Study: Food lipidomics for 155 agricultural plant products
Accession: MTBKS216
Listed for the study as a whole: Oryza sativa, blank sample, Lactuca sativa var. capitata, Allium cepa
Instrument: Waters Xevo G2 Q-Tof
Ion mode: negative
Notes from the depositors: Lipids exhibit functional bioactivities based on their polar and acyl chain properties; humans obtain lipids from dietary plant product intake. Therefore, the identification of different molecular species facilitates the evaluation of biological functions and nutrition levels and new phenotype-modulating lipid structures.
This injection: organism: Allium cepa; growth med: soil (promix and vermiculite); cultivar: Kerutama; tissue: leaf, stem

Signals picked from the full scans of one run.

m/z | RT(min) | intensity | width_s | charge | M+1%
187.9425 | 10.76 | 3.2e2 | 1 | - | -
197.8104 | 10.76 | 4.8e2 | 3 | - | -
160.8392 | 10.76 | 2.9e2 | 2 | - | -
106.0408 | 10.76 | 2.9e2 | 4 | - | -
157.9291 | 10.76 | 2.4e2 | 2 | - | -
669.4448 | 10.77 | 4.9e2 | 3 | - | -
127.0496 | 10.77 | 2.4e2 | 2 | - | -
101.9318 | 10.77 | 1.9e2 | 4 | - | -
696.4617 | 10.77 | 4.6e2 | 1 | - | -
195.8116 | 10.78 | 5.0e2 | 2 | - | -
802.5548 | 10.78 | 3.0e2 | 1 | - | -
136.0516 | 10.78 | 2.8e2 | 1 | - | -
134.8966 | 10.78 | 2.8e2 | 2 | - | -
324.7103 | 10.78 | 2.1e2 | 4 | - | -
952.5301 | 10.78 | 2.0e2 | 2 | - | -
109.0362 | 10.79 | 7.1e2 | 2 | - | -
693.4374 | 10.79 | 4.8e2 | 1 | - | -
221.8476 | 10.79 | 2.4e2 | 2 | - | -
134.0352 | 10.79 | 2.4e2 | 2 | - | -
320.7180 | 10.80 | 5.7e2 | 4 | - | -
142.8833 | 10.81 | 3.4e2 | 2 | - | -
669.4536 | 10.81 | 5.2e2 | 4 | - | -
695.4617 | 10.81 | 7.8e2 | 1 | - | -
432.6327 | 10.81 | 2.2e2 | 1 | - | -
162.8402 | 10.82 | 2.6e2 | 4 | - | -
939.5454 | 10.82 | 2.4e2 | 1 | - | -
322.7151 | 10.84 | 6.6e2 | 1 | - | -
112.9983 | 10.84 | 2.4e2 | 2 | - | -
937.5371 | 10.84 | 5.8e2 | 2 | - | -
670.4669 | 10.84 | 2.4e2 | 2 | - | -
195.8101 | 10.84 | 4.4e2 | 3 | - | -
693.4631 | 10.84 | 2.4e2 | 2 | - | -
136.0482 | 10.85 | 3.4e2 | 1 | - | -
696.4700 | 10.85 | 3.6e2 | 3 | - | -
182.8399 | 10.85 | 2.5e2 | 2 | - | -
670.4463 | 10.86 | 3.0e2 | 2 | - | -
697.4866 | 10.86 | 3.0e2 | 3 | - | -
322.7106 | 10.86 | 3.3e2 | 4 | - | -
324.7137 | 10.87 | 2.3e2 | 2 | - | -
669.4494 | 10.87 | 6.1e2 | 3 | - | -
219.8401 | 10.87 | 5.3e2 | 1 | - | -
953.5234 | 10.87 | 3.0e2 | 2 | - | -
139.0084 | 10.87 | 2.7e2 | 4 | - | -
693.4562 | 10.87 | 2.5e2 | 2 | - | -
697.4773 | 10.88 | 3.5e2 | 5 | - | -
199.8046 | 10.88 | 3.0e2 | 4 | - | -
136.0496 | 10.89 | 4.4e2 | 2 | - | -
144.8791 | 10.89 | 4.0e2 | 2 | - | -
180.8362 | 10.90 | 8.2e2 | 1 | - | -
938.5259 | 10.90 | 2.9e2 | 4 | - | -
951.5099 | 10.90 | 2.4e2 | 3 | - | -
127.0482 | 10.90 | 3.1e2 | 2 | - | -
187.9439 | 10.90 | 2.4e2 | 2 | - | -
124.0557 | 10.90 | 2.3e2 | 4 | - | -
261.8928 | 10.91 | 2.2e2 | 2 | - | -
221.8422 | 10.91 | 2.0e2 | 3 | - | -
669.4608 | 10.91 | 4.0e2 | 5 | - | -
195.8084 | 10.91 | 3.2e2 | 3 | - | -
696.4786 | 10.91 | 2.3e2 | 2 | - | -
146.9655 | 10.91 | 2.2e2 | 5 | - | -
122.0348 | 10.92 | 2.1e2 | 2 | - | -
691.4316 | 10.93 | 3.1e2 | 1 | - | -
322.7192 | 10.93 | 2.8e2 | 5 | - | -
318.7207 | 10.93 | 2.0e2 | 2 | - | -
197.8079 | 10.93 | 6.3e2 | 1 | - | -
669.4493 | 10.93 | 5.9e2 | 7 | - | -
144.8792 | 10.93 | 4.6e2 | 3 | - | -
793.4398 | 10.93 | 2.5e2 | 2 | - | -
756.4511 | 10.93 | 2.3e2 | 2 | - | -
195.8126 | 10.94 | 5.4e2 | 2 | - | -
938.5397 | 10.94 | 2.9e2 | 2 | - | -
110.0435 | 10.95 | 3.0e2 | 3 | - | -
219.8453 | 10.95 | 4.1e2 | 3 | - | -
123.0550 | 10.95 | 2.6e2 | 2 | - | -
101.9319 | 10.95 | 2.5e2 | 3 | - | -
255.8264 | 10.96 | 2.6e2 | 3 | - | -
182.8393 | 10.96 | 2.6e2 | 2 | - | -
107.0257 | 10.96 | 2.4e2 | 3 | - | -
144.8824 | 10.98 | 4.6e2 | 10 | - | -
219.8411 | 10.98 | 3.1e2 | 3 | - | -
139.0033 | 10.98 | 2.6e2 | 2 | - | -
696.4768 | 10.98 | 2.2e2 | 2 | - | -
693.4543 | 10.98 | 5.3e2 | 4 | - | -
485.2831 | 10.98 | 2.6e2 | 2 | - | -
221.8458 | 10.98 | 2.8e2 | 2 | - | -
106.0399 | 10.98 | 2.2e2 | 1 | - | -
692.4487 | 10.99 | 2.4e2 | 2 | - | -
318.7214 | 10.99 | 1.9e2 | 4 | - | -
322.7148 | 11.00 | 4.3e2 | 2 | - | -
142.8798 | 11.00 | 3.8e2 | 1 | - | -
185.9125 | 11.00 | 3.3e2 | 2 | - | -
134.0337 | 11.00 | 2.9e2 | 1 | - | -
187.9433 | 11.00 | 2.8e2 | 4 | - | -
697.4884 | 11.00 | 2.3e2 | 1 | - | -
671.4770 | 11.03 | 6.3e2 | 2 | - | -
197.8096 | 11.03 | 5.0e2 | 2 | - | -
124.0518 | 11.03 | 2.6e2 | 2 | - | -
231.9276 | 11.03 | 2.0e2 | 2 | - | -
221.8475 | 11.03 | 4.1e2 | 1 | - | -
697.4782 | 11.04 | 3.8e2 | 2 | - | -
142.8811 | 11.04 | 3.2e2 | 2 | - | -
201.9597 | 11.04 | 2.0e2 | 2 | - | -
106.0412 | 11.04 | 4.7e2 | 2 | - | -
130.0382 | 11.04 | 4.1e2 | 2 | - | -
123.0568 | 11.05 | 2.1e2 | 3 | - | -
101.9333 | 11.06 | 1.9e2 | 2 | - | -
139.0067 | 11.06 | 2.2e2 | 2 | - | -
146.8773 | 11.07 | 2.4e2 | 1 | - | -
322.7157 | 11.07 | 3.2e2 | 1 | - | -
127.0496 | 11.07 | 2.4e2 | 4 | - | -
670.4564 | 11.08 | 4.4e2 | 1 | - | -
756.4489 | 11.08 | 3.3e2 | 2 | - | -
159.9791 | 11.08 | 2.2e2 | 1 | - | -
673.4708 | 11.08 | 1.9e2 | 2 | - | -
937.5441 | 11.09 | 7.5e2 | 4 | - | -
951.5148 | 11.09 | 2.7e2 | 2 | - | -
141.9341 | 11.09 | 2.0e2 | 2 | - | -
669.4496 | 11.09 | 7.5e2 | 4 | - | -
157.9307 | 11.09 | 3.6e2 | 2 | - | -
696.4734 | 11.09 | 3.1e2 | 3 | - | -
221.8383 | 11.10 | 3.1e2 | 1 | - | -
199.8014 | 11.10 | 2.7e2 | 3 | - | -
182.8353 | 11.10 | 2.3e2 | 1 | - | -
195.8127 | 11.11 | 5.4e2 | 1 | - | -
124.0513 | 11.11 | 3.1e2 | 4 | - | -
110.0306 | 11.11 | 2.8e2 | 2 | - | -
670.4640 | 11.11 | 3.4e2 | 2 | - | -
697.4790 | 11.11 | 3.2e2 | 3 | - | -
139.0089 | 11.11 | 3.1e2 | 2 | - | -
908.8910 | 11.12 | 2.3e2 | 2 | - | -
197.8107 | 11.12 | 3.5e2 | 2 | - | -
102.9315 | 11.12 | 2.2e2 | 1 | - | -
907.8879 | 11.13 | 4.9e2 | 2 | - | -
101.9314 | 11.13 | 4.2e2 | 3 | - | -
219.8382 | 11.13 | 4.5e2 | 2 | - | -
144.8823 | 11.13 | 2.7e2 | 2 | - | -
106.0434 | 11.13 | 2.3e2 | 1 | - | -
137.0060 | 11.14 | 2.1e2 | 1 | - | -
672.4717 | 11.15 | 4.5e2 | 7 | - | -
219.8497 | 11.15 | 4.0e2 | 1 | - | -
134.0366 | 11.15 | 2.8e2 | 2 | - | -
485.2849 | 11.15 | 1.9e2 | 2 | - | -
320.7136 | 11.16 | 3.7e2 | 1 | - | -
320.7180 | 11.18 | 4.4e2 | 2 | - | -
146.9645 | 11.18 | 2.0e2 | 6 | - | -
937.5531 | 11.18 | 4.2e2 | 1 | - | -
146.8765 | 11.18 | 3.8e2 | 1 | - | -
124.0529 | 11.18 | 3.3e2 | 1 | - | -
693.4448 | 11.18 | 2.7e2 | 1 | - | -
137.0112 | 11.18 | 2.7e2 | 2 | - | -
187.9434 | 11.18 | 2.6e2 | 1 | - | -
221.8362 | 11.18 | 2.3e2 | 4 | - | -
142.8782 | 11.18 | 7.8e2 | 1 | - | -
219.8449 | 11.18 | 3.8e2 | 6 | - | -
144.8796 | 11.18 | 3.1e2 | 2 | - | -
691.4402 | 11.18 | 3.0e2 | 5 | - | -
322.7174 | 11.19 | 5.0e2 | 7 | - | -
670.4587 | 11.19 | 2.6e2 | 2 | - | -
951.5128 | 11.19 | 2.5e2 | 3 | - | -
673.4781 | 11.19 | 2.0e2 | 2 | - | -
951.5307 | 11.19 | 2.4e2 | 1 | - | -
697.4821 | 11.20 | 3.2e2 | 2 | - | -
182.8384 | 11.20 | 2.6e2 | 5 | - | -
938.5491 | 11.20 | 3.2e2 | 4 | - | -
106.0393 | 11.21 | 3.4e2 | 4 | - | -
187.9400 | 11.21 | 4.6e2 | 2 | - | -
261.8946 | 11.22 | 2.2e2 | 1 | - | -
123.0553 | 11.22 | 6.0e2 | 3 | - | -
134.8945 | 11.22 | 2.5e2 | 1 | - | -
938.5348 | 11.22 | 2.5e2 | 3 | - | -
297.8699 | 11.22 | 2.0e2 | 2 | - | -
146.9686 | 11.23 | 2.8e2 | 4 | - | -
159.9766 | 11.23 | 2.0e2 | 2 | - | -
195.8103 | 11.23 | 4.5e2 | 2 | - | -
696.4645 | 11.24 | 5.9e2 | 2 | - | -
113.0004 | 11.25 | 2.7e2 | 3 | - | -
125.0339 | 11.25 | 2.1e2 | 2 | - | -
142.8816 | 11.25 | 2.8e2 | 2 | - | -
134.0334 | 11.26 | 3.1e2 | 3 | - | -
693.4377 | 11.26 | 2.6e2 | 2 | - | -
672.4806 | 11.26 | 2.7e2 | 2 | - | -
221.8402 | 11.26 | 2.4e2 | 3 | - | -
195.8147 | 11.27 | 2.6e2 | 1 | - | -
127.0495 | 11.27 | 2.3e2 | 4 | - | -
937.5236 | 11.27 | 2.7e2 | 3 | - | -
697.4765 | 11.28 | 2.8e2 | 5 | - | -
109.0364 | 11.28 | 4.6e2 | 2 | - | -
139.0027 | 11.28 | 2.0e2 | 3 | - | -
197.8085 | 11.29 | 4.9e2 | 4 | - | -
130.0404 | 11.29 | 1.9e2 | 2 | - | -
320.7170 | 11.30 | 6.2e2 | 3 | - | -
123.0555 | 11.30 | 3.6e2 | 1 | - | -
695.4610 | 11.32 | 4.9e2 | 2 | - | -
699.5011 | 11.32 | 2.6e2 | 2 | - | -
672.4652 | 11.32 | 4.8e2 | 2 | - | -
106.0400 | 11.33 | 2.4e2 | 2 | - | -
142.8836 | 11.33 | 4.3e2 | 1 | - | -
187.9428 | 11.33 | 3.2e2 | 2 | - | -
670.4691 | 11.33 | 2.9e2 | 2 | - | -
697.4645 | 11.33 | 2.3e2 | 1 | - | -
432.6311 | 11.33 | 2.3e2 | 2 | - | -
157.9282 | 11.33 | 1.9e2 | 1 | - | -
123.0539 | 11.35 | 3.4e2 | 1 | - | -
142.8786 | 11.35 | 3.3e2 | 3 | - | -
322.7158 | 11.35 | 5.1e2 | 6 | - | -
693.4537 | 11.35 | 3.4e2 | 5 | - | -
670.4450 | 11.35 | 3.0e2 | 4 | - | -
136.0524 | 11.35 | 2.2e2 | 2 | - | -
939.5403 | 11.36 | 2.6e2 | 2 | - | -
197.8090 | 11.37 | 5.5e2 | 4 | - | -
938.5310 | 11.38 | 2.5e2 | 7 | - | -
219.8444 | 11.39 | 4.1e2 | 3 | - | -
324.7169 | 11.39 | 3.2e2 | 3 | - | -
148.0528 | 11.39 | 4.1e2 | 2 | - | -
695.4716 | 11.40 | 7.7e2 | 6 | 1 | 59
197.8045 | 11.40 | 5.7e2 | 3 | - | -
123.0579 | 11.40 | 2.7e2 | 3 | - | -
144.8815 | 11.40 | 4.2e2 | 1 | - | -
127.0492 | 11.40 | 2.2e2 | 2 | - | -
106.0391 | 11.41 | 6.3e2 | 2 | - | -
261.8880 | 11.41 | 2.8e2 | 3 | - | -
672.4621 | 11.42 | 4.3e2 | 1 | - | -
195.8103 | 11.42 | 3.8e2 | 8 | - | -
134.0359 | 11.42 | 3.0e2 | 3 | - | -
671.4785 | 11.42 | 8.4e2 | 2 | - | -
318.7197 | 11.42 | 2.2e2 | 1 | - | -
146.9657 | 11.43 | 3.9e2 | 1 | - | -
142.8821 | 11.44 | 2.9e2 | 6 | - | -
106.0395 | 11.44 | 7.0e2 | 2 | - | -
670.4524 | 11.44 | 2.5e2 | 2 | - | -
110.0350 | 11.44 | 2.4e2 | 2 | - | -
221.8398 | 11.45 | 4.0e2 | 3 | - | -
195.8138 | 11.45 | 3.5e2 | 2 | - | -
694.4656 | 11.45 | 1.9e2 | 1 | - | -
322.7141 | 11.46 | 6.0e2 | 5 | - | -
672.4694 | 11.46 | 4.3e2 | 3 | 1 | 63
159.9738 | 11.46 | 2.2e2 | 3 | - | -
695.4642 | 11.47 | 7.9e2 | 4 | - | -
320.7170 | 11.47 | 5.6e2 | 6 | - | -
322.7197 | 11.47 | 3.2e2 | 3 | - | -
124.0512 | 11.47 | 3.7e2 | 1 | - | -
142.8782 | 11.48 | 6.1e2 | 2 | - | -
695.4760 | 11.49 | 7.4e2 | 4 | - | -
134.0389 | 11.49 | 1.9e2 | 1 | - | -
120.0540 | 11.49 | 2.2e2 | 2 | - | -
221.8420 | 11.49 | 3.2e2 | 1 | - | -
136.0531 | 11.49 | 3.1e2 | 2 | - | -
148.0510 | 11.50 | 2.9e2 | 2 | - | -
672.4652 | 11.50 | 4.9e2 | 2 | - | -
219.8493 | 11.50 | 3.6e2 | 3 | - | -
123.0539 | 11.51 | 3.7e2 | 2 | - | -
670.4638 | 11.52 | 2.7e2 | 3 | - | -
938.5424 | 11.52 | 7.3e2 | 2 | - | -
219.8450 | 11.52 | 4.2e2 | 5 | - | -
324.7156 | 11.52 | 3.2e2 | 3 | - | -
257.8194 | 11.52 | 2.5e2 | 3 | - | -
937.5306 | 11.52 | 6.2e2 | 3 | - | -
672.4797 | 11.52 | 4.2e2 | 3 | - | -
694.4718 | 11.52 | 3.6e2 | 2 | - | -
201.9514 | 11.52 | 2.2e2 | 2 | - | -
697.4862 | 11.53 | 3.4e2 | 4 | - | -
318.7177 | 11.53 | 1.9e2 | 2 | - | -
197.8097 | 11.53 | 3.8e2 | 2 | - | -
137.0085 | 11.54 | 2.2e2 | 2 | - | -
142.8822 | 11.54 | 3.0e2 | 4 | - | -
669.4506 | 11.54 | 6.6e2 | 8 | - | -
106.0403 | 11.54 | 3.6e2 | 2 | - | -
870.6296 | 11.55 | 2.0e2 | 2 | - | -
953.5141 | 11.55 | 2.7e2 | 4 | - | -
127.0498 | 11.55 | 2.1e2 | 2 | - | -
134.0340 | 11.55 | 2.0e2 | 4 | - | -
696.4790 | 11.56 | 3.8e2 | 2 | - | -
261.8909 | 11.56 | 2.6e2 | 3 | - | -
693.4542 | 11.57 | 2.4e2 | 2 | - | -
937.5471 | 11.57 | 2.2e2 | 4 | - | -
697.4774 | 11.57 | 4.7e2 | 1 | - | -
123.0545 | 11.57 | 3.2e2 | 3 | - | -
182.8361 | 11.57 | 3.0e2 | 1 | - | -
195.8132 | 11.58 | 3.1e2 | 1 | - | -
124.0503 | 11.58 | 2.7e2 | 6 | - | -
155.0426 | 11.58 | 2.4e2 | 2 | - | -
142.8796 | 11.58 | 5.8e2 | 3 | - | -
221.8436 | 11.61 | 4.0e2 | 3 | - | -
162.8362 | 11.61 | 3.8e2 | 2 | - | -
938.5409 | 11.61 | 6.2e2 | 4 | - | -
144.8810 | 11.61 | 5.0e2 | 2 | - | -
197.8079 | 11.61 | 4.9e2 | 2 | - | -
137.0381 | 11.62 | 2.6e2 | 2 | - | -
195.8090 | 11.62 | 5.2e2 | 4 | - | -
318.7182 | 11.62 | 2.5e2 | 3 | - | -
691.4367 | 11.63 | 3.3e2 | 2 | - | -
112.9853 | 11.63 | 2.0e2 | 3 | - | -
670.4528 | 11.64 | 3.7e2 | 1 | - | -
697.4827 | 11.64 | 4.1e2 | 2 | - | -
769.4362 | 11.64 | 2.2e2 | 2 | - | -
127.0491 | 11.64 | 2.1e2 | 3 | - | -
106.0349 | 11.65 | 3.2e2 | 3 | - | -
669.4493 | 11.65 | 5.9e2 | 6 | - | -
322.7171 | 11.65 | 3.8e2 | 6 | - | -
951.5282 | 11.65 | 2.9e2 | 3 | - | -
197.8115 | 11.66 | 3.4e2 | 2 | - | -
324.7170 | 11.66 | 2.2e2 | 5 | - | -
257.8207 | 11.66 | 2.2e2 | 3 | - | -
739.4388 | 11.66 | 1.9e2 | 3 | - | -
695.4730 | 11.67 | 6.6e2 | 8 | - | -
162.8382 | 11.67 | 2.4e2 | 1 | - | -
106.0413 | 11.67 | 2.2e2 | 5 | - | -
134.8947 | 11.67 | 2.0e2 | 2 | - | -
146.8790 | 11.68 | 2.6e2 | 1 | - | -
691.4353 | 11.68 | 2.6e2 | 1 | - | -
377.2741 | 11.68 | 2.2e2 | 2 | - | -
195.8071 | 11.68 | 4.5e2 | 2 | - | -
428.6266 | 11.68 | 3.7e2 | 2 | - | -
120.0551 | 11.68 | 3.3e2 | 1 | - | -
137.0325 | 11.69 | 2.8e2 | 2 | - | -
101.9324 | 11.69 | 2.4e2 | 1 | - | -
320.7220 | 11.69 | 4.0e2 | 2 | - | -
142.8847 | 11.70 | 4.4e2 | 4 | - | -
697.4766 | 11.70 | 4.1e2 | 3 | - | -
696.4783 | 11.71 | 4.1e2 | 2 | - | -
127.0518 | 11.71 | 2.0e2 | 3 | - | -
137.0348 | 11.71 | 3.9e2 | 2 | - | -
106.0387 | 11.72 | 4.9e2 | 2 | - | -
257.8193 | 11.72 | 2.3e2 | 4 | - | -
130.0381 | 11.72 | 2.3e2 | 2 | - | -
938.5295 | 11.73 | 2.8e2 | 3 | - | -
195.8129 | 11.73 | 2.7e2 | 1 | - | -
697.4879 | 11.73 | 2.7e2 | 3 | - | -
952.5246 | 11.73 | 2.0e2 | 2 | - | -
139.0059 | 11.74 | 5.2e2 | 1 | - | -
120.0558 | 11.74 | 2.6e2 | 2 | - | -
221.8451 | 11.74 | 2.0e2 | 3 | - | -
123.0590 | 11.74 | 2.0e2 | 3 | - | -
673.4770 | 11.75 | 2.2e2 | 2 | - | -
159.9733 | 11.76 | 2.8e2 | 2 | - | -
157.9337 | 11.76 | 2.1e2 | 3 | - | -
144.8819 | 11.76 | 3.1e2 | 1 | - | -
322.7101 | 11.76 | 2.2e2 | 3 | - | -
101.9308 | 11.77 | 2.4e2 | 2 | - | -
195.8104 | 11.78 | 7.3e2 | 2 | - | -
695.4624 | 11.78 | 7.2e2 | 2 | - | -
282.9211 | 11.78 | 2.3e2 | 2 | - | -
669.4551 | 11.78 | 5.6e2 | 8 | - | -
693.4482 | 11.78 | 5.6e2 | 3 | 1 | 24
219.8469 | 11.78 | 3.5e2 | 2 | - | -
221.8397 | 11.79 | 2.2e2 | 2 | - | -
937.5369 | 11.80 | 5.7e2 | 2 | 1 | 60
159.9754 | 11.80 | 5.1e2 | 2 | - | -
144.8782 | 11.80 | 4.3e2 | 3 | - | -
138.0181 | 11.80 | 2.0e2 | 2 | - | -
134.0359 | 11.81 | 2.1e2 | 2 | - | -
696.4776 | 11.81 | 3.5e2 | 2 | - | -
182.8391 | 11.81 | 2.4e2 | 1 | - | -
127.0509 | 11.81 | 2.1e2 | 3 | - | -
137.0272 | 11.82 | 4.4e2 | 2 | - | -
672.4719 | 11.82 | 5.2e2 | 6 | - | -
695.4721 | 11.83 | 7.6e2 | 9 | - | -
106.0410 | 11.83 | 3.7e2 | 3 | - | -
197.8081 | 11.83 | 3.9e2 | 3 | - | -
187.9413 | 11.84 | 3.0e2 | 1 | - | -
134.8925 | 11.85 | 3.3e2 | 3 | - | -
180.8417 | 11.85 | 7.5e2 | 2 | - | -
142.8821 | 11.85 | 4.7e2 | 6 | - | -
123.0564 | 11.85 | 2.5e2 | 3 | - | -
148.0532 | 11.85 | 2.2e2 | 5 | - | -
144.8788 | 11.86 | 2.2e2 | 2 | - | -
124.0513 | 11.86 | 2.1e2 | 4 | - | -
195.8068 | 11.86 | 2.1e2 | 2 | - | -
110.0348 | 11.86 | 1.9e2 | 3 | - | -
937.5568 | 11.87 | 2.2e2 | 2 | - | -
673.4682 | 11.87 | 2.0e2 | 4 | - | -
219.8407 | 11.87 | 2.9e2 | 3 | - | -
144.8835 | 11.87 | 2.7e2 | 4 | - | -
187.9441 | 11.88 | 2.4e2 | 4 | - | -
197.8103 | 11.88 | 4.0e2 | 3 | - | -
672.4862 | 11.89 | 5.7e2 | 2 | - | -
146.9621 | 11.89 | 1.9e2 | 1 | - | -
693.4511 | 11.89 | 3.9e2 | 4 | - | -
106.0369 | 11.89 | 3.0e2 | 2 | - | -
695.4613 | 11.90 | 6.5e2 | 2 | - | -
691.4365 | 11.90 | 3.3e2 | 3 | - | -
937.5341 | 11.90 | 4.5e2 | 1 | - | -
127.0517 | 11.92 | 2.2e2 | 2 | - | -
696.4727 | 11.92 | 5.7e2 | 1 | - | -
698.4786 | 11.92 | 1.9e2 | 2 | - | -
144.8798 | 11.93 | 3.9e2 | 4 | - | -
134.0360 | 11.93 | 2.2e2 | 3 | - | -
120.0561 | 11.93 | 2.0e2 | 2 | - | -
197.8078 | 11.93 | 4.5e2 | 5 | - | -
485.2867 | 11.93 | 2.8e2 | 2 | - | -
124.0490 | 11.93 | 2.6e2 | 2 | - | -
137.0095 | 11.94 | 3.0e2 | 3 | - | -
669.4540 | 11.94 | 7.8e2 | 6 | - | -
146.9648 | 11.94 | 4.0e2 | 2 | - | -
148.0490 | 11.94 | 2.1e2 | 6 | - | -
106.0412 | 11.95 | 3.3e2 | 2 | - | -
670.4468 | 11.96 | 3.4e2 | 3 | - | -
672.4794 | 11.96 | 5.0e2 | 2 | - | -
673.4887 | 11.97 | 4.1e2 | 4 | - | -
221.8497 | 11.97 | 3.7e2 | 2 | - | -
